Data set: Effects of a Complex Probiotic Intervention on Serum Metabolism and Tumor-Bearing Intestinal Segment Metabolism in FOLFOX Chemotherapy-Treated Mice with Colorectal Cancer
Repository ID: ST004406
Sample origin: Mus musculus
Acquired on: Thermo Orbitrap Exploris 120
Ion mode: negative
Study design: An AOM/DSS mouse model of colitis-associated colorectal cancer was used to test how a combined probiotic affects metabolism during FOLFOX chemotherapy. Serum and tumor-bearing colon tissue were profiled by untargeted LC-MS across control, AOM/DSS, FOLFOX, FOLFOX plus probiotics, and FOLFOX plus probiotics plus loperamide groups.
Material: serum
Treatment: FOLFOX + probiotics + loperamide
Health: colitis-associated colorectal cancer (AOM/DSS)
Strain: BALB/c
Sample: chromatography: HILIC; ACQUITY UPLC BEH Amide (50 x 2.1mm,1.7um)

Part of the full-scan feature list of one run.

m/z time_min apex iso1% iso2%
355.075 2.28 6.0e4 - -
142.975 2.28 6.0e4 - -
205.028 2.28 4.9e4 - -
265.043 2.28 4.2e4 - -
187.072 2.28 3.9e4 - -
399.164 2.28 3.5e4 - -
282.178 2.28 3.1e4 - -
206.020 2.28 2.9e4 - -
331.032 2.28 2.9e4 - -
197.118 2.28 2.7e4 - -
580.288 2.28 2.6e4 - -
385.186 2.29 1.0e5 26 -
243.898 2.29 9.0e4 - -
249.185 2.29 8.2e4 - -
94.925 2.29 2.9e4 - -
209.948 2.31 4.1e5 13 17
393.263 2.31 1.6e5 23 -
198.907 2.31 5.4e4 - -
255.046 2.31 5.0e4 - -
240.035 2.31 4.3e4 - -
222.951 2.31 4.1e4 - -
195.932 2.31 2.9e4 - -
164.035 2.31 2.7e4 - -
141.016 2.32 1.5e6 - -
271.191 2.32 2.1e5 17 -
556.360 2.32 1.5e5 - -
346.140 2.32 1.4e5 - -
662.329 2.32 8.9e4 36 -
595.287 2.32 4.0e4 - -
109.040 2.33 4.8e5 - -
357.213 2.33 1.4e5 - -
843.657 2.33 1.1e5 - -
307.154 2.33 1.1e5 - -
99.008 2.33 7.3e4 - -
309.170 2.33 7.0e4 - -
263.165 2.33 6.6e4 - -
265.180 2.33 5.2e4 - -
642.360 2.33 5.0e4 - -
243.160 2.33 4.2e4 - -
321.137 2.33 4.1e4 - -
216.980 2.34 3.1e5 - -
137.024 2.34 8.5e4 - -
127.948 2.34 4.9e4 - -
241.144 2.34 4.1e4 - -
162.022 2.34 3.8e4 - -
257.938 2.34 3.3e4 - -
248.059 2.34 3.1e4 - -
357.135 2.34 2.8e4 - -
267.090 2.34 2.5e4 - -
98.024 2.35 1.2e6 - -
245.092 2.35 1.6e5 - -
194.045 2.35 8.1e4 - -
638.330 2.35 7.9e4 - -
274.104 2.35 6.5e4 - -
252.978 2.35 5.3e4 - -
868.604 2.35 2.7e4 - -
175.035 2.35 2.6e4 - -
337.956 2.35 2.5e4 - -
230.996 2.37 9.7e5 8 4
267.159 2.37 1.2e5 - -
815.626 2.37 9.6e4 - -
237.185 2.37 4.1e4 - -
268.952 2.37 3.6e4 - -
315.974 2.37 2.7e4 - -
105.989 2.37 2.5e4 - -
158.085 2.37 2.4e4 - -
269.175 2.38 6.8e5 17 -
223.169 2.38 9.4e4 - -
325.201 2.38 4.0e4 - -
555.152 2.38 3.7e4 - -
353.929 2.38 3.2e4 - -
530.278 2.39 8.0e4 - -
257.175 2.40 3.6e5 17 -
186.077 2.40 5.4e4 - -
147.066 2.40 3.1e4 - -
283.077 2.42 1.7e6 8 2
256.058 2.42 4.9e5 9 33
295.154 2.42 8.0e4 - -
190.071 2.42 6.1e4 - -
101.060 2.42 4.1e4 - -
308.000 2.42 3.6e4 - -
224.803 2.42 3.0e4 - -
188.082 2.43 9.4e5 12 -
251.078 2.43 9.8e4 - -
327.071 2.43 2.5e4 - -
242.051 2.44 6.4e5 7 -
645.302 2.44 1.6e5 - -
525.033 2.44 1.2e5 - -
222.098 2.44 7.0e4 - -
144.103 2.44 5.0e4 - -
315.070 2.44 4.6e4 - -
273.090 2.44 4.5e4 - -
262.013 2.44 4.4e4 - -
175.097 2.44 4.3e4 - -
225.795 2.44 3.4e4 - -
214.832 2.44 3.4e4 - -
116.972 2.44 2.9e4 - -
346.025 2.44 2.5e4 - -
141.016 2.45 2.0e6 - -
103.035 2.45 1.3e6 - -
215.032 2.45 9.3e5 7 35
643.287 2.45 8.4e5 - -
277.073 2.45 6.9e5 11 -
132.867 2.45 3.2e5 - -
285.093 2.45 3.0e5 - -
276.076 2.45 1.7e5 - -
261.087 2.45 1.6e5 - -
258.074 2.45 1.3e5 - -
367.104 2.45 1.2e5 - -
283.029 2.45 7.9e4 - -
412.182 2.45 6.3e4 - -
163.840 2.45 5.4e4 - -
192.052 2.45 3.8e4 - -
126.905 2.45 3.5e4 - -
228.062 2.45 3.3e4 - -
366.108 2.45 3.2e4 - -
325.077 2.45 2.8e4 - -
253.092 2.46 8.8e5 12 -
130.050 2.46 8.7e5 7 -
109.040 2.46 5.4e5 - -
193.071 2.46 5.4e5 8 -
704.264 2.46 3.2e5 - -
701.290 2.46 2.9e5 - -
134.865 2.46 2.4e5 - -
291.088 2.46 2.3e5 - -
88.040 2.46 2.3e5 - -
197.092 2.46 1.7e5 - -
677.246 2.46 1.6e5 - -
229.048 2.46 1.1e5 - -
316.061 2.46 1.0e5 - -
384.184 2.46 1.0e5 - -
136.863 2.46 9.2e4 - -
236.078 2.46 8.8e4 - -
195.810 2.46 8.6e4 - -
190.858 2.46 7.9e4 - -
170.833 2.46 6.1e4 - -
192.856 2.46 6.0e4 - -
117.055 2.46 5.5e4 - -
300.066 2.46 5.5e4 - -
290.092 2.46 5.4e4 - -
299.074 2.46 3.8e4 - -
390.293 2.46 3.4e4 - -
138.860 2.46 2.8e4 - -
249.096 2.46 2.8e4 - -
140.035 2.46 2.6e4 - -
82.954 2.46 2.5e4 - -
418.324 2.46 2.4e4 - -
599.319 2.47 5.4e5 - -
459.092 2.47 1.4e5 - -
202.108 2.47 1.4e5 - -
229.007 2.47 7.2e4 - -
251.095 2.47 4.4e4 - -
188.092 2.47 4.3e4 - -
270.108 2.47 4.1e4 - -
317.075 2.47 2.6e4 - -
597.302 2.49 1.3e6 - -
429.081 2.50 3.7e5 21 -
492.077 2.50 1.4e5 - -
261.006 2.50 8.3e4 - -
515.240 2.50 4.5e4 - -
244.896 2.50 3.3e4 - -
219.087 2.50 2.8e4 - -
491.336 2.50 2.4e4 - -
568.266 2.51 9.5e4 - -
109.040 2.52 6.4e5 7 -
647.318 2.52 2.1e5 - -
544.266 2.52 1.5e5 22 -
236.004 2.52 1.1e5 - -
105.989 2.52 4.0e4 - -
168.836 2.52 3.9e4 - -
172.830 2.52 3.8e4 - -
240.046 2.52 3.7e4 - -
329.233 2.52 3.2e4 - -
135.045 2.52 2.8e4 - -
103.035 2.54 1.9e6 - -
701.290 2.54 7.9e5 - -
254.014 2.54 5.4e5 8 -
717.263 2.54 4.8e5 - -
704.264 2.54 4.7e5 38 -
123.902 2.54 3.8e5 - -
212.023 2.54 3.3e5 - -
720.238 2.54 3.2e5 - -
677.246 2.54 2.0e5 - -
395.099 2.54 1.7e5 - -
401.180 2.54 1.7e5 - -
194.905 2.54 1.6e5 - -
248.092 2.54 1.6e5 - -
122.975 2.54 1.2e5 - -
299.185 2.54 6.9e4 - -
232.064 2.54 6.3e4 - -
335.066 2.54 6.2e4 - -
200.042 2.54 6.1e4 - -
207.138 2.54 5.9e4 - -
169.833 2.54 5.8e4 - -
158.939 2.54 4.8e4 - -
277.103 2.54 4.7e4 - -
242.220 2.54 4.2e4 - -
167.836 2.54 3.9e4 - -
81.046 2.54 3.1e4 - -
180.027 2.54 3.1e4 - -
283.967 2.54 3.1e4 - -
157.994 2.54 3.0e4 - -
118.014 2.54 2.8e4 - -
207.004 2.54 2.7e4 - -
265.074 2.54 2.4e4 - -
341.083 2.55 1.1e6 13 -
327.216 2.55 4.7e5 20 -
204.029 2.55 4.6e5 9 -
314.064 2.55 3.6e5 - -
358.168 2.55 2.9e5 16 -
106.041 2.55 2.8e5 - -
181.000 2.55 2.6e5 - -
102.038 2.55 2.4e5 - -
160.040 2.55 2.1e5 - -
139.026 2.55 1.9e5 - -
298.069 2.55 1.7e5 - -
165.005 2.55 1.6e5 - -
273.144 2.55 1.5e5 - -
140.010 2.55 1.4e5 - -
159.056 2.55 1.4e5 - -
95.025 2.55 1.3e5 - -
184.012 2.55 1.3e5 - -
96.020 2.55 1.2e5 - -
145.014 2.55 1.0e5 - -
317.050 2.55 8.7e4 - -
206.045 2.55 8.6e4 23 -
412.182 2.55 8.4e4 - -
327.091 2.55 7.8e4 - -
292.085 2.55 7.2e4 - -
240.098 2.55 7.1e4 - -
254.114 2.55 6.9e4 - -
229.064 2.55 6.7e4 - -
356.170 2.55 6.6e4 - -
390.213 2.55 6.3e4 - -
135.894 2.55 5.7e4 - -
297.170 2.55 5.0e4 - -
272.070 2.55 4.8e4 - -
102.031 2.55 4.6e4 - -
394.102 2.55 4.5e4 - -
157.036 2.55 4.3e4 - -
193.025 2.55 4.3e4 - -
223.028 2.55 4.1e4 - -
260.088 2.55 4.0e4 - -
267.025 2.55 3.8e4 - -
300.951 2.55 3.6e4 - -
135.971 2.55 3.2e4 - -
79.957 2.55 2.8e4 - -
235.953 2.55 2.7e4 - -
138.987 2.55 2.6e4 - -
282.995 2.55 2.6e4 - -
215.082 2.56 7.0e5 15 -
173.026 2.56 6.6e5 5 -
75.008 2.56 4.5e5 - -
617.272 2.56 3.1e5 - -
172.029 2.56 1.4e5 - -
267.993 2.56 1.1e5 - -
171.092 2.56 6.5e4 - -
205.123 2.56 6.2e4 - -
158.020 2.56 4.5e4 - -
249.112 2.56 4.3e4 - -
585.303 2.57 1.6e5 - -
159.010 2.57 1.3e5 - -
148.970 2.57 4.3e4 - -
325.088 2.58 1.0e6 - -
203.045 2.58 2.4e5 - -
464.300 2.58 2.3e5 - -
425.123 2.58 9.5e4 - -
243.159 2.58 9.4e4 - -
398.121 2.58 6.5e4 - -
330.030 2.58 5.8e4 - -
216.123 2.58 5.1e4 - -
295.263 2.58 2.8e4 - -
343.071 2.59 1.9e6 19 -
571.287 2.59 1.8e6 30 -
322.060 2.59 2.5e5 - -
125.900 2.59 1.7e5 - -
262.048 2.59 1.2e5 - -
87.045 2.59 7.4e4 - -
165.068 2.59 4.7e4 - -
340.032 2.59 4.2e4 - -
249.048 2.60 5.6e5 - -
228.083 2.60 4.7e5 - -
246.074 2.60 3.9e5 12 -
569.271 2.60 2.3e5 - -
146.045 2.60 2.1e5 - -
351.131 2.60 1.3e5 - -
217.052 2.60 8.3e4 - -
253.065 2.60 5.6e4 - -
385.160 2.61 1.8e6 21 -
103.035 2.61 1.5e6 - -
330.166 2.61 9.1e5 15 -
327.191 2.61 4.5e5 16 -
432.249 2.61 4.4e5 - -
340.124 2.61 2.7e5 - -
471.260 2.61 2.6e5 - -
116.035 2.61 1.8e5 - -
356.154 2.61 1.8e5 - -
427.171 2.61 1.7e5 - -
288.059 2.61 1.6e5 - -
342.118 2.61 1.3e5 - -
285.129 2.61 1.1e5 - -
244.082 2.61 1.0e5 - -
331.155 2.61 1.0e5 - -
225.108 2.61 1.0e5 - -
156.066 2.61 1.0e5 - -
85.029 2.61 9.7e4 - -
260.077 2.61 8.8e4 - -
208.118 2.61 8.4e4 - -
252.098 2.61 8.3e4 - -
198.089 2.61 8.0e4 - -
304.033 2.61 6.9e4 - -
74.024 2.61 5.1e4 - -
260.058 2.61 4.8e4 - -
255.250 2.61 4.5e4 - -
171.056 2.61 3.7e4 - -
261.040 2.61 3.3e4 - -
179.988 2.61 2.8e4 - -
205.028 2.61 2.5e4 - -
366.202 2.63 9.1e5 17 -
103.040 2.63 9.0e5 6 -
293.207 2.63 7.0e5 - -
307.083 2.63 5.4e5 10 -
369.177 2.63 4.6e5 17 -
87.020 2.63 4.0e5 - -
212.090 2.63 3.6e5 - -
288.075 2.63 3.5e5 - -
214.108 2.63 3.1e5 - -
398.265 2.63 3.1e5 - -
364.281 2.63 3.0e5 - -
158.081 2.63 2.8e5 - -
383.145 2.63 2.8e5 23 -
285.084 2.63 2.7e5 - -
278.087 2.63 2.4e5 - -
174.076 2.63 2.4e5 - -
299.097 2.63 2.2e5 - -
296.226 2.63 1.9e5 - -
510.270 2.63 1.8e5 - -
99.008 2.63 1.7e5 - -
342.157 2.63 1.6e5 - -
159.040 2.63 1.5e5 - -
228.063 2.63 1.3e5 - -
317.147 2.63 1.3e5 - -
296.182 2.63 1.2e5 - -
421.173 2.63 1.2e5 - -
177.040 2.63 1.2e5 - -
175.097 2.63 1.2e5 - -
236.104 2.63 1.1e5 - -
351.176 2.63 1.1e5 - -
225.064 2.63 9.6e4 - -
301.058 2.63 9.5e4 - -
241.037 2.63 9.5e4 - -
262.092 2.63 9.4e4 - -
220.082 2.63 9.2e4 - -
276.076 2.63 8.7e4 - -
215.109 2.63 8.3e4 - -
204.079 2.63 8.0e4 - -
359.148 2.63 7.7e4 - -
114.019 2.63 7.5e4 - -
408.130 2.63 7.4e4 - -
310.113 2.63 7.0e4 - -
252.144 2.63 6.8e4 - -
361.071 2.63 6.7e4 - -
255.119 2.63 5.6e4 - -
208.028 2.63 5.5e4 - -
382.134 2.63 5.2e4 - -
132.099 2.63 4.8e4 - -
335.078 2.63 4.2e4 - -
226.074 2.63 3.2e4 - -
455.219 2.63 2.8e4 - -
197.117 2.63 2.7e4 - -
170.079 2.63 2.6e4 - -
178.050 2.63 2.4e4 - -
179.055 2.64 1.9e6 6 -
366.108 2.64 1.0e6 - -
310.150 2.64 4.9e5 14 -
277.073 2.64 3.7e5 11 -
460.184 2.64 3.0e5 - -
319.090 2.64 2.7e5 - -
113.024 2.64 2.6e5 - -
269.087 2.64 2.6e5 - -
333.058 2.64 2.0e5 - -
365.088 2.64 1.5e5 - -
313.168 2.64 1.4e5 - -
255.071 2.64 1.2e5 - -
209.066 2.64 1.2e5 - -
234.998 2.64 1.2e5 - -
359.119 2.64 1.1e5 - -
291.094 2.64 1.0e5 - -
154.062 2.64 7.8e4 - -
324.092 2.64 7.4e4 - -
379.066 2.64 5.8e4 - -
158.045 2.64 5.3e4 - -
337.093 2.64 5.1e4 - -
253.056 2.64 5.1e4 - -
364.092 2.64 5.0e4 - -
172.040 2.64 4.9e4 - -
290.959 2.64 4.6e4 - -
157.025 2.64 4.3e4 - -
264.071 2.64 3.3e4 - -
105.019 2.64 3.1e4 - -
